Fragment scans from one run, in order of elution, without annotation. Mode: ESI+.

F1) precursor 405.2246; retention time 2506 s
m/z 56.9640 I 27.6
m/z 71.0420 I 64.4
m/z 85.0500 I 31.2
m/z 148.9771 I 100.0
m/z 224.2361 I 26.5
m/z 226.0800 I 42.5
m/z 227.2110 I 28.6
m/z 228.1041 I 41.8
m/z 240.9051 I 31.7
m/z 296.0571 I 27.2
m/z 297.3150 I 32.9
m/z 298.1510 I 83.4
m/z 302.0461 I 44.0
m/z 302.3500 I 26.5
m/z 355.3051 I 27.3
m/z 363.2171 I 67.4
m/z 377.1880 I 30.7
m/z 387.1970 I 43.6

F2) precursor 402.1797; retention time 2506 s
m/z 99.0891 I 100.0
m/z 100.0050 I 31.5
m/z 148.9820 I 15.3
m/z 150.0100 I 9.1
m/z 167.1260 I 12.9
m/z 171.1121 I 18.8
m/z 185.1100 I 7.3
m/z 221.1111 I 14.9
m/z 222.0390 I 25.7
m/z 225.0010 I 42.4
m/z 226.0360 I 48.5
m/z 239.0150 I 30.2
m/z 240.0311 I 35.3
m/z 295.0471 I 12.2
m/z 296.1020 I 35.9
m/z 298.8680 I 7.4
m/z 300.0941 I 13.1
m/z 314.0190 I 14.2

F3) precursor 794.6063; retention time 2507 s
m/z 184.1310 I 100.0
m/z 264.1410 I 3.2
m/z 495.3680 I 4.8
m/z 521.5490 I 10.6
m/z 523.5370 I 5.2
m/z 549.4830 I 10.1

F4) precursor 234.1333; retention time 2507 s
m/z 44.9431 I 16.1
m/z 54.9760 I 10.5
m/z 56.9971 I 11.2
m/z 71.0711 I 12.2
m/z 83.0040 I 10.8
m/z 89.0461 I 6.9
m/z 92.8881 I 6.4
m/z 99.0521 I 8.8
m/z 101.0520 I 6.5
m/z 111.0121 I 53.2
m/z 116.9631 I 7.7
m/z 122.0410 I 6.4
m/z 128.8941 I 7.5
m/z 147.1270 I 12.4
m/z 155.0350 I 56.9
m/z 173.1130 I 100.0
m/z 199.1170 I 9.5
m/z 217.0940 I 61.5

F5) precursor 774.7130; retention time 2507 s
m/z 102.0200 I 29.7
m/z 184.1190 I 100.0
m/z 314.3271 I 37.9
m/z 383.7060 I 15.9
m/z 425.9420 I 18.9
m/z 440.6630 I 11.0
m/z 467.8240 I 22.0
m/z 482.8451 I 14.8
m/z 509.8860 I 48.2
m/z 513.9060 I 12.4
m/z 514.8201 I 8.5
m/z 541.9131 I 22.4
m/z 552.0100 I 12.5
m/z 577.8361 I 10.0
m/z 591.0410 I 12.1
m/z 604.9711 I 22.0
m/z 650.6511 I 13.9
m/z 715.0521 I 26.4

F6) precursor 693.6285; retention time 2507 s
m/z 147.0800 I 31.4
m/z 150.1461 I 15.9
m/z 161.0281 I 28.8
m/z 369.3230 I 15.4
m/z 370.2520 I 44.1
m/z 372.3380 I 47.4
m/z 383.8790 I 15.0
m/z 396.4170 I 16.2
m/z 425.9521 I 26.3
m/z 441.3300 I 15.0
m/z 454.8370 I 22.1
m/z 467.9070 I 25.9
m/z 509.7961 I 57.6
m/z 524.9630 I 49.8
m/z 552.0110 I 100.0
m/z 552.9510 I 14.6
m/z 584.0790 I 35.4
m/z 633.8600 I 26.9

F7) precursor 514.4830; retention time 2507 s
m/z 57.0480 I 8.4
m/z 70.9091 I 6.2
m/z 99.0471 I 7.6
m/z 100.0201 I 12.5
m/z 356.8380 I 82.3
m/z 370.7130 I 6.1
m/z 372.4430 I 5.6
m/z 384.7520 I 100.0
m/z 385.4610 I 9.8
m/z 398.2491 I 4.8
m/z 398.8831 I 9.6
m/z 399.3621 I 11.4
m/z 399.8610 I 13.1
m/z 400.8550 I 5.4
m/z 426.7670 I 9.4
m/z 427.1910 I 11.7
m/z 430.8040 I 11.7
m/z 480.8381 I 10.0

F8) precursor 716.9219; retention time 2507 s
m/z 357.7191 I 26.4
m/z 384.7860 I 32.3
m/z 385.7560 I 67.0
m/z 400.8260 I 27.2
m/z 426.9660 I 25.0
m/z 427.7520 I 64.9
m/z 441.9600 I 22.5
m/z 442.6830 I 23.0
m/z 469.8460 I 72.4
m/z 484.8040 I 26.0
m/z 511.9020 I 100.0
m/z 515.8220 I 36.8
m/z 522.8830 I 22.4
m/z 565.8740 I 23.2
m/z 579.6870 I 27.5
m/z 580.0910 I 47.3
m/z 592.9120 I 29.0
m/z 606.9880 I 53.3

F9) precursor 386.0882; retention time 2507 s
m/z 73.0690 I 13.0
m/z 74.0400 I 8.3
m/z 91.0151 I 11.9
m/z 149.0211 I 16.5
m/z 150.0810 I 8.0
m/z 167.0491 I 11.0
m/z 221.0100 I 17.9
m/z 221.9900 I 19.0
m/z 225.1010 I 45.6
m/z 226.0670 I 52.1
m/z 227.0080 I 6.5
m/z 227.8430 I 8.6
m/z 238.9350 I 19.5
m/z 239.9930 I 28.6
m/z 296.1600 I 12.0
m/z 298.9720 I 6.8
m/z 300.0161 I 16.4
m/z 357.7371 I 100.0

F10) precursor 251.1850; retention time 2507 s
m/z 56.9610 I 58.1
m/z 58.9850 I 67.0
m/z 59.9640 I 28.6
m/z 99.0140 I 11.7
m/z 100.9371 I 16.5
m/z 119.9700 I 10.6
m/z 123.1050 I 14.2
m/z 148.9300 I 30.2
m/z 152.1660 I 16.2
m/z 191.0701 I 18.1
m/z 192.1950 I 23.5
m/z 195.9440 I 48.3
m/z 206.1281 I 15.4
m/z 208.0621 I 13.9
m/z 210.2191 I 18.8
m/z 224.2340 I 37.5
m/z 234.0150 I 55.9
m/z 235.0810 I 100.0

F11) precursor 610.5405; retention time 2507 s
m/z 72.9890 I 17.3
m/z 90.9790 I 7.3
m/z 121.0740 I 7.7
m/z 149.0511 I 7.4
m/z 221.1960 I 13.1
m/z 239.1071 I 9.6
m/z 285.1550 I 21.4
m/z 299.0201 I 24.4
m/z 311.3480 I 7.5
m/z 328.6720 I 6.9
m/z 337.1140 I 15.1
m/z 355.0911 I 100.0
m/z 415.3210 I 12.7
m/z 504.9110 I 9.8
m/z 510.8911 I 10.5
m/z 514.7791 I 7.9
m/z 575.5820 I 32.7
m/z 593.4000 I 8.3

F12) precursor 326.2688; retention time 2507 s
m/z 56.9540 I 15.2
m/z 58.9540 I 60.1
m/z 70.9901 I 15.3
m/z 85.0630 I 7.2
m/z 88.0660 I 22.8
m/z 88.9660 I 11.4
m/z 95.0360 I 7.4
m/z 99.0470 I 6.0
m/z 109.0660 I 5.5
m/z 111.0780 I 4.8
m/z 117.1391 I 8.8
m/z 121.0621 I 25.4
m/z 165.0340 I 7.4
m/z 182.2040 I 6.5
m/z 183.1850 I 12.6
m/z 226.1560 I 6.7
m/z 241.9930 I 100.0
m/z 267.0040 I 5.7

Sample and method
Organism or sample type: Homo sapiens
MS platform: Orbitrap Eclipse
Study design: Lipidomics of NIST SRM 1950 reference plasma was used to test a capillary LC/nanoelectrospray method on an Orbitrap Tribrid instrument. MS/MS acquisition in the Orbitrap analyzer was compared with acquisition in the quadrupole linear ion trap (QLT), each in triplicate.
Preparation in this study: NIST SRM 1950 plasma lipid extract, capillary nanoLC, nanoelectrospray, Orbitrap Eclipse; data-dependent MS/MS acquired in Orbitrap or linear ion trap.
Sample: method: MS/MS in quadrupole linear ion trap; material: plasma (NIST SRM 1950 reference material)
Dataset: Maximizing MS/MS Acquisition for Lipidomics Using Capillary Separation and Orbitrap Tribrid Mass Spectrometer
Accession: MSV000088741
